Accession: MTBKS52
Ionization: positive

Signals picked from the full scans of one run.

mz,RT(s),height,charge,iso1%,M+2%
638.245,474,1.6e2,-,-,-
301.257,474,1.5e2,1,26,-
639.244,474,1.1e2,1,33,-
531.302,474,1.1e2,1,41,-
531.296,474,1.3e2,1,35,-
547.291,475,6.4e1,1,32,-
301.261,480,1.0e2,-,-,-
158.966,482,9.1e1,-,-,-
158.966,500,9.0e1,-,-,-
141.963,524,1.4e2,-,-,-
409.167,541,1.2e2,1,36,-
404.214,541,1.2e2,-,-,-
105.073,541,1.1e2,-,-,-
121.068,541,8.3e1,-,-,-
418.228,542,1.5e2,-,-,-
267.130,542,7.3e1,-,-,-
466.228,542,1.2e2,-,-,-
474.254,542,9.8e1,-,-,-
387.183,543,8.6e2,1,30,-
409.169,543,1.1e2,-,-,-
432.242,544,8.5e1,1,26,-
474.258,553,7.3e1,-,-,-
432.243,555,6.7e1,-,-,-
141.963,580,1.2e2,-,-,-
158.965,597,6.5e1,-,-,-
518.330,638,1.7e2,-,-,-
518.331,650,7.2e1,-,-,-
113.967,657,7.1e1,-,-,-
333.251,666,7.5e1,-,-,-
478.303,667,7.0e1,-,-,-
521.355,668,7.0e1,-,-,-
333.247,677,1.2e2,-,-,-
487.249,678,8.3e1,1,38,-
478.294,680,1.7e2,1,28,-
478.300,683,1.6e2,-,-,-
521.347,684,1.3e2,-,-,-
520.342,686,3.8e2,-,-,-
141.963,703,1.0e2,-,-,-
401.293,719,6.9e1,1,27,-
496.341,725,1.1e2,1,32,-
141.965,741,8.4e1,-,-,-
522.357,744,7.5e1,-,-,-
182.973,754,7.2e1,-,-,-
182.970,757,6.3e1,-,-,-
139.992,762,7.1e1,-,-,-
141.964,766,8.1e1,-,-,-
141.963,774,9.6e1,-,-,-
182.972,775,6.5e1,-,-,-
182.971,795,8.0e1,-,-,-
311.263,802,7.6e1,-,-,-
182.969,807,7.6e1,-,-,-
141.965,808,8.2e1,-,-,-
182.968,821,7.0e1,-,-,-
141.962,822,7.7e1,-,-,-
139.989,831,8.3e1,-,-,-
100.513,834,7.4e1,-,-,-
184.989,835,8.4e1,-,-,-
141.964,838,7.5e1,-,-,-
182.972,851,8.4e1,-,-,-
447.263,852,7.6e1,-,-,-
141.963,853,7.0e1,-,-,-
465.263,854,7.5e1,-,-,-
447.254,858,7.0e1,1,29,-
184.989,858,8.2e1,-,-,-
182.971,860,8.8e1,-,-,-
465.266,862,6.5e1,-,-,-
182.972,865,9.4e1,-,-,-
465.268,872,6.4e1,-,-,-
184.989,874,8.8e1,-,-,-
637.307,880,2.1e2,1,33,-
141.970,885,1.0e2,-,-,-
182.968,889,1.1e2,-,-,-
282.285,890,9.5e1,-,-,-
141.961,893,7.9e1,-,-,-
143.964,896,8.8e1,-,-,-
182.967,896,1.0e2,1,18,-
337.175,899,6.5e1,-,-,-
113.971,901,6.4e1,-,-,-
223.995,902,9.1e1,-,-,-
243.890,902,7.7e1,-,-,-
186.985,903,7.1e1,-,-,-
241.889,904,6.7e1,-,-,-
184.990,905,1.4e2,-,-,-
113.968,905,7.3e1,-,-,-
182.973,905,1.6e2,-,-,-
112.018,906,4.3e2,-,-,-
243.894,906,7.4e1,-,-,-
111.018,906,8.0e2,-,-,-
141.964,906,1.8e2,-,-,-
223.996,907,9.6e1,-,-,-
111.524,909,1.5e2,-,-,-
100.511,909,2.4e2,-,-,-
113.019,910,1.0e2,-,-,-
143.965,911,1.3e2,-,-,-
223.992,911,1.0e2,-,-,-
139.992,913,2.2e2,-,-,-
141.994,914,6.4e1,-,-,-
100.015,914,6.4e1,-,-,-
141.964,915,1.9e2,-,-,-
140.997,916,9.4e1,-,-,-
110.021,916,1.3e2,-,-,-
112.521,918,9.0e1,-,-,-
113.969,918,8.7e1,-,-,-
593.278,918,1.9e2,1,46,-
182.973,920,1.8e2,-,-,-
223.994,920,1.1e2,-,-,-
141.967,923,2.3e2,-,-,-
140.995,925,7.4e1,-,-,-
140.999,932,6.5e1,-,-,-
141.964,939,2.2e2,-,-,-
338.347,940,2.0e2,1,28,-
184.992,940,1.0e2,-,-,-
406.335,941,8.2e1,-,-,-
763.446,943,6.7e1,1,42,-
566.579,945,7.1e1,-,-,-
552.555,947,7.1e1,-,-,-
293.256,947,7.1e1,-,-,-
223.997,949,7.4e1,-,-,-
552.557,953,6.8e1,-,-,-
594.597,954,6.5e1,-,-,-
592.586,956,7.0e1,-,-,-
564.555,957,7.0e1,-,-,-
284.301,958,1.1e2,-,-,-
182.977,958,1.2e2,-,-,-
184.989,959,7.0e1,-,-,-
310.313,961,7.4e2,-,-,-
578.571,961,7.6e1,-,-,-
592.582,961,7.1e1,-,-,-
311.320,962,2.1e2,-,-,-
580.584,965,7.1e1,-,-,-
566.570,966,7.7e1,-,-,-
564.560,969,6.4e1,-,-,-
338.348,970,6.3e1,-,-,-
336.334,971,1.2e2,-,-,-
580.585,971,7.1e1,-,-,-
182.979,973,8.9e1,-,-,-
182.983,983,6.6e1,-,-,-
606.598,984,6.3e1,-,-,-
610.187,987,1.4e2,1,62,-
101.074,991,1.7e2,-,-,-
413.270,1000,7.8e2,1,27,-
391.288,1000,6.5e2,1,30,-
803.544,1000,1.9e2,1,45,-
149.028,1000,1.9e2,1,9,-
167.040,1000,6.5e1,-,-,-
393.304,1001,2.6e2,-,-,-
371.325,1001,6.8e1,-,-,-
536.160,1008,4.3e3,-,-,-
538.164,1008,1.8e3,1,35,16
541.125,1008,1.2e3,1,47,36
550.186,1008,5.2e2,1,54,39
564.203,1008,2.3e2,-,-,-
557.098,1008,2.0e2,1,54,42
580.201,1008,1.3e2,-,-,-
566.198,1008,1.0e2,1,40,-
503.113,1008,7.8e1,1,52,40
537.166,1008,2.6e3,-,-,-
519.143,1008,3.2e2,-,-,-
520.144,1008,1.8e2,-,-,-
521.145,1008,1.4e2,-,-,-
551.185,1009,2.7e2,-,-,-
581.196,1009,6.7e1,-,-,-
338.339,1020,1.4e3,-,-,-
339.351,1020,4.7e2,-,-,-
250.186,1020,8.0e1,-,-,-
685.437,1027,8.8e1,-,-,-
764.538,1027,7.9e1,-,-,-
580.585,1027,6.8e1,-,-,-
663.463,1027,6.5e1,1,50,-
763.516,1028,8.2e1,-,-,-
699.227,1029,8.3e1,-,-,-
684.205,1030,2.2e2,1,63,48
700.221,1031,7.0e1,-,-,-
698.222,1032,1.2e2,-,-,-
608.612,1032,6.7e1,-,-,-
592.586,1032,6.3e1,-,-,-
590.570,1033,6.3e1,-,-,-
566.570,1034,6.5e1,-,-,-
592.580,1039,6.7e1,-,-,-
620.611,1042,6.4e1,-,-,-
608.621,1043,6.5e1,-,-,-
594.597,1045,6.9e1,-,-,-
338.345,1047,7.5e1,-,-,-
578.572,1048,7.0e1,-,-,-
604.587,1050,6.7e1,-,-,-
606.602,1051,6.6e1,-,-,-
552.556,1051,6.3e1,-,-,-
620.619,1052,6.8e1,-,-,-
594.599,1054,7.5e1,-,-,-
102.131,1055,7.8e1,-,-,-
103.960,1056,1.1e2,-,-,-
158.969,1058,9.6e1,-,-,-
566.891,1059,6.7e1,-,-,-
265.970,1060,9.8e1,-,-,-
498.903,1060,6.7e1,-,-,-
226.958,1061,1.8e2,-,-,-
430.924,1061,1.2e2,1,9,-
592.584,1062,6.8e1,-,-,-
594.599,1064,6.5e1,1,53,-
580.583,1065,6.9e1,-,-,-
608.609,1067,6.8e1,-,-,-
144.985,1068,3.8e2,-,-,-
146.985,1068,1.9e2,-,-,-
527.854,1068,1.5e2,-,-,-
490.821,1069,8.4e2,-,-,-
145.959,1069,3.9e2,-,-,-
453.791,1069,3.6e2,-,-,-
486.827,1069,3.6e2,1,34,57
112.017,1069,6.1e2,-,-,-
184.990,1069,4.4e2,-,-,-
143.965,1069,3.6e2,-,-,-
149.958,1069,3.2e2,-,-,-
141.000,1069,2.2e2,-,-,-
467.809,1069,1.8e2,-,-,-
301.892,1069,1.3e2,-,-,-
105.966,1069,7.4e1,-,-,-
102.510,1069,6.7e1,-,-,-
111.019,1070,8.6e2,-,-,-
303.890,1070,1.7e2,-,-,-
304.895,1070,8.6e1,-,-,-
462.833,1070,7.4e1,-,-,-
270.899,1070,1.5e2,-,-,-
271.896,1070,9.8e1,-,-,-
282.916,1071,1.1e2,-,-,-
169.986,1071,6.4e1,-,-,-
241.889,1072,3.9e2,1,29,-
172.963,1073,1.9e2,-,-,-
131.935,1073,1.8e2,-,-,-
174.960,1073,7.4e1,-,-,-
133.931,1073,7.3e1,-,-,-
294.865,1073,6.5e1,-,-,-
169.982,1074,6.4e1,-,-,-
201.013,1075,1.1e2,-,-,-
303.890,1075,9.6e1,-,-,-
154.996,1076,2.8e2,-,-,-
111.982,1076,1.2e2,-,-,-
182.987,1076,3.5e2,-,-,-
128.956,1076,1.7e2,-,-,-
110.021,1077,2.7e2,-,-,-
130.970,1077,2.0e2,-,-,-
139.972,1077,1.1e2,-,-,-
141.958,1078,8.1e2,-,-,-
158.965,1078,2.9e2,-,-,-
142.967,1078,9.8e1,-,-,-
147.973,1078,7.9e1,-,-,-
258.891,1079,2.0e2,-,-,-
287.895,1080,1.8e2,-,-,-
113.964,1080,6.5e2,-,-,-
408.795,1080,1.0e2,-,-,-
114.971,1081,7.4e1,-,-,-
139.969,1081,1.1e2,-,-,-
363.795,1081,7.8e1,-,-,-
246.870,1082,2.0e2,-,-,-
159.972,1082,6.6e1,-,-,-
154.997,1084,2.1e2,-,-,-
186.965,1086,8.3e1,-,-,-
408.790,1088,7.3e1,-,-,-
155.001,1089,1.2e2,-,-,-
155.003,1098,8.3e1,-,-,-
258.895,1103,6.9e1,-,-,-
